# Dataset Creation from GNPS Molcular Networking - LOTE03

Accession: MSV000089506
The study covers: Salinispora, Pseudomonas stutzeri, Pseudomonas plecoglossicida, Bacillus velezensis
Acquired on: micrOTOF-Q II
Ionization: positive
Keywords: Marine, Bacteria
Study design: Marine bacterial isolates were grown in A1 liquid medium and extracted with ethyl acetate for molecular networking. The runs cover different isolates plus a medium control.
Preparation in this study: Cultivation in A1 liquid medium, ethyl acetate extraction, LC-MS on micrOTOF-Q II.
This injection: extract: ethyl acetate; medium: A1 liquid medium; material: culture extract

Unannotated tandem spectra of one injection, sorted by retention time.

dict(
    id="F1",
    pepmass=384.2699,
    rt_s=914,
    ms2={91.048: 0.136, 130.066: 0.121, 294.211: 0.101, 313.246: 0.139, 322.217: 0.638, 323.222: 0.096, 331.267: 0.201, 339.243: 1.000, 340.245: 0.345, 350.211: 0.162, 351.228: 0.387, 367.248: 0.133, 369.240: 0.703, 382.245: 0.075}
)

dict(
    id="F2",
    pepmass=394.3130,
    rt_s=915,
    ms2={98.092: 0.143, 99.093: 0.008, 105.067: 0.006, 133.099: 0.019, 378.278: 0.016, 379.282: 0.009, 392.289: 0.009, 394.311: 1.000}
)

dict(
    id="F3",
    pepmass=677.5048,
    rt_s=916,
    ms2={112.074: 0.050, 286.185: 0.021, 303.221: 0.033, 396.323: 0.115, 397.332: 0.043, 414.337: 0.309, 415.336: 0.102, 432.343: 0.051, 641.466: 0.028, 642.476: 0.022, 659.478: 0.060, 660.498: 0.030, 675.472: 0.023, 677.500: 1.000}
)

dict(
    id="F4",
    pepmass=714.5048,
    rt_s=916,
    ms2={130.062: 0.500, 296.134: 0.438, 303.107: 0.296, 304.104: 0.386, 353.250: 0.307, 382.185: 0.317, 394.306: 0.899, 397.312: 0.355, 399.170: 0.293, 413.189: 1.000, 414.201: 0.486, 422.284: 0.286, 712.228: 0.331, 712.359: 0.290}
)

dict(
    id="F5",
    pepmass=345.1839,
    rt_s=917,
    ms2={105.066: 0.584, 113.094: 0.528, 271.074: 0.435, 280.095: 0.733, 290.681: 0.422, 291.201: 0.416, 293.208: 0.366, 309.182: 0.410, 311.208: 0.820, 316.114: 1.000, 326.092: 0.770, 328.273: 0.466, 329.217: 0.429, 343.108: 0.590}
)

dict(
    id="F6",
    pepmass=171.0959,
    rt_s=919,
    ms2={89.046: 0.094, 90.870: 0.040, 91.051: 0.126, 102.039: 0.109, 103.050: 1.000, 103.922: 0.047, 104.056: 0.294, 115.052: 0.149, 117.060: 0.191, 118.055: 0.084, 126.047: 0.121, 127.102: 0.099, 142.066: 0.092, 171.095: 0.502}
)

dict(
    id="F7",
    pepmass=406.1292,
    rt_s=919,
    ms2={256.097: 0.761, 257.102: 0.679, 271.080: 0.416, 284.113: 0.359, 285.102: 0.846, 291.075: 0.597, 305.110: 0.664, 323.235: 0.447, 330.123: 0.490, 351.232: 0.468, 353.248: 0.710, 358.122: 0.767, 369.244: 1.000, 371.252: 0.342}
)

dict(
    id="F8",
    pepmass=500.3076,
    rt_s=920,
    ms2={117.060: 0.130, 275.116: 0.123, 277.096: 0.134, 292.080: 0.132, 345.112: 0.128, 382.136: 0.142, 411.309: 0.219, 429.316: 0.526, 430.323: 0.190, 447.316: 0.849, 448.325: 0.426, 464.270: 1.000, 482.275: 0.161, 498.369: 0.159}
)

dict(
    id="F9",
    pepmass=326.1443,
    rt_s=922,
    ms2={115.046: 0.080, 130.061: 0.091, 140.064: 0.048, 262.096: 0.113, 263.095: 0.059, 264.108: 0.045, 280.138: 1.000, 281.139: 0.117, 282.110: 0.064, 289.155: 0.045, 307.155: 0.063, 309.251: 0.045, 310.128: 0.064, 324.087: 0.080}
)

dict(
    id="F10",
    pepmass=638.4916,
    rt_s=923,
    ms2={264.208: 0.046, 286.132: 0.031, 331.190: 0.037, 353.238: 0.032, 369.353: 0.040, 373.183: 0.033, 379.150: 0.040, 396.324: 0.070, 414.336: 0.178, 424.300: 0.032, 433.253: 0.052, 620.463: 0.040, 622.234: 0.048, 638.489: 1.000}
)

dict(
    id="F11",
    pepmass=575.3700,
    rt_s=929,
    ms2={105.056: 0.071, 147.090: 0.105, 296.050: 0.064, 331.096: 0.059, 415.308: 0.090, 441.290: 0.057, 442.293: 0.056, 443.331: 1.000, 444.327: 0.217, 471.075: 0.075, 558.193: 0.070, 572.356: 0.061, 573.355: 0.108, 575.368: 0.953}
)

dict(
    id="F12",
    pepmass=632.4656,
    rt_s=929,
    ms2={130.060: 0.138, 289.189: 0.151, 307.216: 0.221, 309.194: 0.127, 316.124: 0.131, 337.135: 0.127, 365.257: 0.286, 411.166: 0.136, 423.291: 0.492, 427.251: 0.155, 583.382: 0.131, 615.435: 1.000, 616.419: 0.365, 630.323: 0.164}
)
